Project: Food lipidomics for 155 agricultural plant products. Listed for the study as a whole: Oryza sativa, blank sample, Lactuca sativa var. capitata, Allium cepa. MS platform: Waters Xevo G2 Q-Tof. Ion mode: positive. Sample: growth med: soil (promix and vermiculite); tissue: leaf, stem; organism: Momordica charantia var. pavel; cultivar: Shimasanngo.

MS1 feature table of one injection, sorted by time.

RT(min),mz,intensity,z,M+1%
9.60,111.0945,9.4e2,-,-
9.60,712.4750,6.3e2,-,-
9.60,757.5605,3.3e2,-,-
9.60,690.4996,8.1e2,-,-
9.60,409.3887,6.2e2,-,-
9.60,893.5609,5.5e2,1,82
9.60,183.1550,3.6e2,-,-
9.61,861.8014,5.0e2,-,-
9.61,908.8500,3.7e2,-,-
9.61,190.9581,6.5e2,-,-
9.61,207.1559,5.6e2,-,-
9.61,693.4348,3.9e2,-,-
9.62,972.8882,8.1e2,-,-
9.62,968.8721,3.3e2,-,-
9.62,932.8628,7.9e2,1,29
9.62,190.9628,5.1e2,-,-
9.62,121.1214,4.1e2,-,-
9.62,758.5691,4.1e2,-,-
9.62,1427.3870,3.8e2,-,-
9.62,1424.4055,3.8e2,-,-
9.63,767.7475,8.3e2,-,-
9.63,873.5659,6.2e2,-,-
9.63,690.5090,7.7e2,-,-
9.63,427.3833,5.2e2,-,-
9.65,188.9606,8.7e2,-,-
9.65,171.1524,6.8e2,-,-
9.65,338.3429,4.6e2,-,-
9.65,973.8925,3.9e2,-,-
9.65,129.1026,5.9e2,-,-
9.65,151.1246,5.9e2,-,-
9.65,1062.9229,5.5e2,-,-
9.65,710.4802,4.5e2,-,-
9.66,1006.8907,9.9e2,-,-
9.66,972.8762,9.1e2,-,-
9.66,767.7318,3.5e2,-,-
9.66,715.5160,3.6e2,-,-
9.66,958.8730,5.4e2,-,-
9.67,998.9008,4.9e2,-,-
9.67,199.1721,4.0e2,-,-
9.67,301.2131,3.5e2,-,-
